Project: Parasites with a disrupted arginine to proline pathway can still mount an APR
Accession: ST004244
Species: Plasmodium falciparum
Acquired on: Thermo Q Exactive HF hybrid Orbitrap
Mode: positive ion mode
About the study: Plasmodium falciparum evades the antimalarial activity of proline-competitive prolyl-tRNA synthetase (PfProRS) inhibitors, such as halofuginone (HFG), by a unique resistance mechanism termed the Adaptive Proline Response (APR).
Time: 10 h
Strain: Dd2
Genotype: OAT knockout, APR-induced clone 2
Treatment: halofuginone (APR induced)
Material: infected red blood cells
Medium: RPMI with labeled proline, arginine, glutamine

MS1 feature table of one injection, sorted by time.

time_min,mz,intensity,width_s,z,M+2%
1.39,128.144,1.2e6,1,-,-
1.40,201.233,2.8e6,2,-,-
1.40,265.003,2.5e6,3,1,-
1.40,171.186,1.3e6,4,-,-
1.40,153.077,5.8e5,1,-,-
1.40,100.112,5.8e5,2,-,-
1.40,310.061,3.2e5,3,1,-
1.42,201.233,2.4e6,7,-,-
1.44,100.076,2.6e6,1,-,-
1.44,118.065,4.1e5,23,-,-
1.44,158.027,9.7e5,3,-,-
1.44,100.112,4.9e5,2,-,-
1.45,128.144,9.2e5,1,-,-
1.46,100.076,3.0e6,3,-,-
1.46,103.131,5.1e5,2,-,-
1.46,197.173,4.1e5,2,-,-
1.47,141.000,3.3e5,2,-,-
1.48,125.090,1.5e6,7,-,-
1.48,197.173,4.3e5,11,1,-
1.49,194.154,3.7e5,9,-,-
1.49,100.076,2.6e6,1,-,-
1.50,103.131,4.4e5,2,-,-
1.52,158.027,7.5e5,1,-,-
1.52,186.222,1.1e6,2,-,-
1.52,153.077,6.3e5,7,-,-
1.53,100.076,2.9e6,1,-,-
1.55,100.076,3.1e6,2,1,-
1.55,195.088,2.2e6,33,1,-
1.55,201.233,1.7e6,1,1,-
1.55,171.186,7.2e5,2,-,-
1.55,103.131,4.4e5,2,-,-
1.56,201.233,1.6e6,2,-,-
1.57,125.090,1.6e6,2,-,-
1.57,196.170,3.1e6,2,-,-
1.57,186.222,1.0e6,3,-,-
1.58,100.076,2.8e6,1,-,-
1.58,103.131,4.0e5,11,-,-
1.59,158.027,7.8e5,4,-,-
1.59,141.000,3.5e5,2,-,-
1.60,74.096,2.7e6,2,-,-
1.62,196.170,3.1e6,4,-,-
1.62,74.096,2.8e6,1,-,-
1.62,201.233,1.4e6,14,-,-
1.62,100.076,3.0e6,11,-,-
1.62,195.088,1.7e6,3,-,-
1.63,74.096,2.5e6,1,1,-
1.64,74.096,2.5e6,12,-,-
1.64,158.027,8.3e5,2,-,-
1.66,102.128,3.2e6,1,-,-
1.67,610.183,1.5e6,4,1,31
1.67,195.088,1.5e6,3,-,-
1.67,684.202,8.4e5,4,1,37
1.67,532.440,4.4e5,4,1,6
1.67,758.220,3.9e5,3,-,-
1.67,660.556,8.5e5,4,1,-
1.67,339.289,7.5e5,5,1,-
1.67,658.540,5.8e5,4,1,-
1.67,662.573,4.8e5,3,1,-
1.67,686.571,4.2e5,4,1,24
1.68,638.572,1.0e6,3,1,-
1.68,196.170,2.7e6,5,-,-
1.68,536.166,1.5e6,4,1,24
1.68,636.556,1.1e6,4,1,-
1.68,663.453,9.4e5,4,1,12
1.68,634.540,8.8e5,4,1,-
1.68,612.556,3.9e5,3,1,9
1.68,313.273,3.5e5,13,1,-
1.69,610.540,3.5e5,4,1,-
1.71,447.347,9.6e5,4,1,5
1.72,72.702,4.1e5,5,-,-
1.72,382.342,4.0e5,5,1,-
1.73,171.138,5.2e5,1,-,-
1.73,391.284,1.7e6,5,1,3
1.73,371.315,9.0e5,4,1,-
1.73,409.183,8.2e5,4,1,-
1.73,419.315,3.2e5,5,1,-
1.73,125.091,1.3e6,2,-,-
1.73,149.023,1.2e6,2,-,-
1.73,363.253,5.8e5,5,1,-
1.74,171.138,1.3e6,1,-,-
1.75,377.228,3.4e5,4,1,-
1.76,171.138,1.4e6,3,1,-
1.76,403.232,7.0e5,4,1,-
1.76,383.330,5.5e5,4,1,-
1.77,198.185,3.2e6,1,-,-
1.77,196.170,2.6e6,1,-,-
1.77,448.363,5.0e5,4,-,-
1.77,403.305,5.0e5,4,1,-
1.77,526.411,4.5e5,4,1,-
1.77,528.426,1.0e6,6,1,-
1.78,530.442,5.0e5,5,1,-
1.78,621.310,4.3e5,3,1,-
1.78,251.047,6.3e5,4,-,-
1.78,425.305,3.2e5,5,1,-
1.79,196.170,2.6e6,1,-,-
1.79,172.115,1.6e6,7,-,-
1.80,163.075,2.0e6,4,1,-
1.80,149.023,1.7e6,7,1,-
1.80,502.410,7.7e5,6,-,-
1.80,343.154,6.7e5,4,1,-
1.80,279.159,5.9e5,5,1,-
1.80,713.655,4.4e5,4,1,15
1.80,329.153,4.3e5,4,1,-
1.81,730.681,1.1e6,5,1,-
1.82,321.166,4.4e5,4,-,-
1.82,327.078,4.4e5,4,1,-
1.82,229.143,3.6e5,8,-,-
1.82,531.408,2.4e6,4,1,6
1.82,512.301,1.5e6,5,1,7
1.82,546.285,9.3e5,5,1,9
1.82,149.060,8.9e5,4,1,-
1.82,683.608,5.3e5,5,1,-
1.82,478.316,4.6e5,4,1,-
1.82,269.247,4.4e5,5,1,-
1.82,255.232,4.2e5,5,1,-
1.82,76.179,4.1e5,4,-,-
1.82,221.154,3.2e5,5,1,-
1.83,283.144,3.4e5,5,1,-
1.83,315.122,3.2e5,4,1,-
1.83,116.053,4.8e5,7,-,-
1.84,196.170,2.6e6,3,-,-
1.84,657.593,2.4e6,4,1,11
1.84,438.227,4.9e5,4,1,-
1.84,447.383,4.1e5,4,1,-
1.84,376.175,3.5e5,5,1,-
1.86,149.096,1.3e6,7,-,-
1.86,270.279,1.0e6,4,1,-
1.86,223.988,8.8e5,5,1,-
1.86,272.970,3.9e5,4,-,-
1.86,699.603,5.9e5,5,1,-
1.86,227.201,5.1e5,5,1,-
1.86,421.317,3.6e5,2,1,-
1.86,393.286,1.6e6,4,1,-
1.86,729.650,5.6e5,4,1,-
1.86,313.237,3.3e5,5,1,-
1.87,196.170,2.7e6,3,-,-
1.87,203.092,2.1e6,4,1,-
1.87,157.050,1.9e6,4,1,-
1.87,376.259,6.0e5,4,1,-
1.87,255.159,4.1e5,4,1,-
1.88,449.149,9.7e5,4,1,-
1.88,294.154,8.5e5,4,1,-
1.88,522.238,5.4e5,4,1,-
1.89,119.086,4.6e5,3,-,-
1.89,327.008,3.7e5,4,-,-
1.89,77.956,1.2e6,2,-,-
1.89,322.186,7.0e5,6,1,-
1.90,77.956,1.5e6,3,-,-
1.90,77.957,9.2e5,3,-,-
1.90,78.068,7.5e5,3,-,-
1.90,175.403,4.1e5,3,2,-
1.90,329.005,3.9e5,4,-,-
1.90,746.676,3.1e6,4,-,-
1.90,648.629,2.6e6,3,1,-
1.90,630.618,1.0e6,3,1,-
1.90,723.600,9.8e5,2,1,13
1.90,650.646,8.7e5,3,1,-
1.90,329.149,5.4e5,3,1,-
1.90,78.068,4.4e5,3,-,-
1.90,748.682,4.1e5,3,-,-
1.91,284.294,3.3e5,4,1,-
1.91,98.984,7.4e5,5,-,-
1.92,646.613,1.2e6,3,1,-
1.92,156.138,8.0e5,3,1,-
1.92,174.149,4.9e5,3,-,-
1.92,211.109,4.8e5,3,-,-
1.92,622.613,4.7e5,3,1,-
1.92,628.602,4.5e5,3,1,-
1.92,665.595,3.4e5,3,-,-
1.92,267.172,3.1e6,3,1,-
1.92,747.680,1.5e6,4,-,-
1.92,139.075,4.1e5,6,-,-
1.92,195.138,3.9e5,6,-,-
1.93,178.086,4.4e5,4,-,-
1.93,210.113,3.9e5,4,-,-
1.93,213.149,3.2e5,7,-,-
1.95,566.550,4.5e5,3,1,-
1.95,568.566,8.7e5,3,1,9
1.96,135.080,1.4e6,1,-,-
1.96,115.076,1.2e6,4,1,-
1.96,354.285,3.5e5,3,1,-
1.96,375.154,4.3e5,4,1,-
1.96,540.535,4.3e5,4,1,-
1.96,99.811,4.1e5,3,-,-
1.96,493.218,3.8e5,2,-,-
1.96,133.065,3.4e5,2,-,-
1.97,538.519,1.9e6,3,1,-
1.97,107.086,1.1e6,1,-,-
1.97,444.308,1.9e6,4,1,-
1.97,520.509,9.6e5,3,1,-
1.97,239.128,8.6e5,4,-,-
1.97,269.128,8.3e5,5,1,-
1.97,299.161,4.4e5,4,1,-
1.97,99.812,3.6e5,3,-,-
1.97,186.222,1.3e6,9,-,-
1.97,637.623,9.3e5,3,1,12
1.97,472.339,4.0e5,3,-,-
1.98,163.075,1.1e6,4,-,-
1.98,488.300,8.3e5,4,1,-
1.98,398.204,4.4e5,4,-,-
1.98,107.086,1.3e6,1,1,-
1.99,91.054,1.5e6,3,-,-
1.99,103.801,1.1e6,3,-,-
1.99,108.058,6.2e5,4,-,-
1.99,397.201,1.7e6,3,-,-
1.99,295.117,1.6e6,3,1,-
1.99,103.802,9.1e5,3,-,-
1.99,108.059,5.2e5,4,-,-
1.99,275.258,3.2e5,4,-,-
2.00,208.170,4.1e5,1,1,-
2.00,115.066,3.7e5,5,-,-
2.00,226.180,2.9e6,4,1,-
2.00,107.086,1.3e6,2,1,-
2.00,133.065,7.0e5,4,-,-
2.00,209.154,4.8e5,4,-,-
2.00,105.070,3.6e5,5,-,-
2.01,228.196,1.8e6,4,1,-
2.01,74.096,1.5e6,5,1,-
2.01,244.191,1.3e6,3,1,-
2.01,443.277,3.7e5,3,-,-
2.01,428.384,3.9e5,4,1,-
2.02,420.346,3.7e5,3,1,-
2.02,192.138,2.4e6,1,-,-
2.02,247.227,9.9e5,3,1,-
2.04,192.138,3.0e6,2,1,-
2.04,338.092,1.2e6,4,1,-
2.04,196.170,3.1e6,3,-,-
2.04,399.321,1.9e6,3,1,-
2.04,223.976,1.0e6,4,-,-
2.04,354.336,8.1e5,3,1,-
2.04,158.154,7.0e5,1,-,-
2.04,284.294,4.9e5,3,1,-
2.05,237.992,1.7e6,4,-,-
2.05,501.989,1.3e6,3,1,-
2.05,283.050,1.2e6,4,-,-
2.05,327.264,4.1e5,4,-,-
2.05,444.379,3.9e5,2,-,-
2.05,350.326,3.5e5,4,1,-
2.05,282.030,6.6e5,4,-,-
2.06,474.248,7.8e5,2,1,-
2.06,446.217,2.4e6,3,1,-
2.06,429.190,2.3e6,3,1,-
2.06,266.000,6.3e5,4,-,-
2.06,256.118,4.4e5,3,-,-
2.07,352.321,1.6e6,3,1,-
2.07,171.138,9.4e5,3,1,-
2.07,228.232,8.5e5,3,-,-
2.07,294.227,9.5e5,2,1,-
2.07,249.206,8.8e5,3,1,-
2.07,717.613,7.2e5,3,1,13
2.07,422.150,4.2e5,2,-,-
2.07,225.127,3.4e5,2,-,-
2.08,445.185,1.5e6,3,1,-
2.08,277.201,1.1e6,3,1,-
2.08,336.310,8.9e5,3,1,-
2.08,319.284,4.9e5,3,-,-
2.08,256.263,3.3e5,3,-,-
2.08,74.096,1.5e6,3,-,-
2.08,118.086,4.8e5,3,-,-
2.08,462.212,1.8e6,3,1,-
2.08,305.268,4.6e5,2,-,-
2.08,151.096,3.2e5,3,-,-
2.09,196.170,2.9e6,5,-,-
2.09,291.253,1.6e6,2,1,-
2.09,308.279,1.5e6,2,1,-
2.09,322.295,5.1e5,2,-,-
2.09,75.737,4.7e5,2,-,-
2.09,307.247,4.0e5,3,-,-
2.09,225.149,3.5e5,4,-,-
2.09,123.081,1.5e6,3,-,-
2.09,336.326,1.0e6,2,1,-
2.09,279.180,7.9e5,2,-,-
2.09,235.190,6.6e5,2,-,-
2.09,109.101,6.5e5,4,-,-
2.09,200.201,5.5e5,2,-,-
2.09,277.237,5.4e5,2,-,-
2.09,183.113,5.3e5,1,-,-
2.09,221.138,5.2e5,2,-,-
2.09,394.352,4.5e5,3,1,-
2.09,169.086,4.4e5,4,-,-
2.09,121.101,4.2e5,5,-,-
2.09,296.206,4.1e5,2,-,-
2.09,413.301,4.0e5,2,-,-
2.09,294.264,4.0e5,2,-,-
2.09,181.122,3.8e5,4,-,-
2.09,233.175,3.5e5,2,-,-
2.10,195.088,2.4e6,14,-,-
2.10,448.233,2.4e6,2,1,-
2.10,315.134,1.7e6,3,1,-
2.10,293.196,1.1e6,2,1,9
2.10,328.321,1.0e6,2,1,-
2.10,326.305,8.9e5,2,1,-
2.10,166.086,8.9e5,3,-,-
2.10,101.060,8.8e5,2,-,-
2.10,476.264,6.7e5,2,1,-
2.10,235.154,6.4e5,2,-,-
2.10,375.155,6.2e5,3,1,-
2.10,329.149,5.9e5,3,1,-
2.10,368.264,5.9e5,2,-,-
2.10,380.337,5.6e5,2,-,-
2.10,155.107,5.4e5,4,-,-
2.10,282.279,4.8e5,3,1,-
2.10,424.363,4.7e5,2,-,-
2.10,141.091,4.7e5,5,-,-
2.10,415.316,4.5e5,2,-,-
2.10,379.149,4.2e5,5,-,-
2.10,438.379,4.1e5,2,1,-
2.10,512.239,4.0e5,2,1,-
2.10,310.222,4.0e5,2,-,-
2.10,347.160,3.8e5,2,-,-
2.10,354.248,3.3e5,2,-,-
2.10,183.078,2.9e6,2,1,-
2.10,172.170,1.6e6,2,1,-
2.10,297.133,1.5e6,3,1,-
2.10,115.076,6.7e5,3,-,-
2.10,345.144,5.5e5,2,-,-
2.10,361.175,5.3e5,2,1,-
2.10,155.047,3.9e5,2,-,-
2.10,200.165,3.5e5,2,-,-
2.11,301.118,2.8e6,2,1,-
2.11,226.180,2.7e6,2,1,-
2.11,279.093,2.5e6,2,1,-
2.11,244.191,2.4e6,2,1,-
2.11,431.206,2.2e6,2,1,-
2.11,255.113,2.1e6,3,-,-
2.11,171.149,2.0e6,3,-,-
2.11,181.026,1.9e6,3,-,-
2.11,300.289,1.6e6,2,1,-
2.11,107.070,1.3e6,3,-,-
2.11,333.144,1.3e6,2,1,-
2.11,377.170,1.0e6,2,1,-
2.11,172.133,9.2e5,5,1,-
2.11,343.188,8.5e5,3,1,-
2.11,214.180,8.5e5,2,-,-
2.11,97.065,7.0e5,9,-,-
2.11,89.060,7.0e5,3,-,-
2.11,183.102,6.7e5,8,-,-
2.11,283.144,5.8e5,2,1,-
2.11,211.133,5.6e5,9,-,-
2.11,212.092,5.6e5,4,-,-
2.11,361.139,5.1e5,3,-,-
2.11,95.085,5.0e5,7,-,-
2.11,212.165,4.9e5,2,-,-
2.11,167.107,4.8e5,11,-,-
2.11,298.274,4.6e5,2,-,-
2.11,258.097,4.6e5,3,-,-
2.11,242.211,4.6e5,2,-,-
2.11,224.092,4.6e5,3,-,-
2.11,153.091,4.3e5,6,-,-
2.11,316.284,4.0e5,2,-,-
2.11,391.150,3.9e5,3,-,-
2.11,251.164,3.8e5,3,-,-
2.11,227.128,3.8e5,3,-,-
2.11,178.086,3.8e5,3,-,-
2.11,211.169,3.6e5,2,-,-
2.11,185.115,3.6e5,2,-,-
2.11,139.112,3.3e5,3,-,-
2.11,230.175,3.3e5,2,-,-
2.11,359.123,3.3e5,2,-,-
2.12,188.958,1.8e6,3,1,90
2.12,207.159,1.2e6,10,-,-
2.12,230.102,4.2e5,3,-,-
2.12,603.535,3.8e5,2,1,-
2.12,217.107,3.5e5,5,-,-
2.12,577.519,3.5e5,3,1,-
2.12,147.931,2.1e6,3,-,-
2.12,149.931,1.9e6,3,-,-
2.12,313.273,3.7e5,2,1,-
2.12,673.696,3.4e5,4,2,-
2.12,647.195,4.7e5,4,1,-
2.13,158.027,1.4e6,3,-,-
2.14,118.065,8.1e5,36,1,-
2.14,141.000,6.5e5,5,1,-
2.15,216.085,9.8e5,8,1,-
2.15,647.696,3.4e5,6,-,-
2.15,171.149,1.5e6,8,-,-
2.15,728.169,6.7e5,5,1,31
2.19,448.050,5.8e5,11,-,-
2.19,177.044,5.5e5,8,-,-
2.19,179.041,4.7e5,13,-,-
2.19,709.072,4.5e5,11,-,-
2.19,285.047,4.5e5,11,-,-
2.19,446.053,9.5e5,11,-,-
2.19,444.056,7.7e5,11,-,-
2.19,336.053,6.9e5,11,-,-
2.19,391.053,3.4e5,12,-,-
2.19,338.050,1.4e6,11,-,-
2.19,340.047,1.1e6,12,-,-
2.19,713.066,9.1e5,11,-,-
2.19,715.063,7.8e5,11,1,55
2.19,711.069,7.5e5,11,1,-
2.19,501.054,3.9e5,11,-,-
2.19,166.098,3.5e5,16,-,-
2.19,236.114,3.4e5,11,-,-
2.20,196.170,2.6e6,6,-,-
2.20,499.057,5.6e5,11,-,-
2.20,497.060,4.7e5,8,-,-
2.20,342.044,4.4e5,11,-,-
2.20,393.050,3.3e5,13,-,-
2.23,125.091,1.1e6,2,-,-
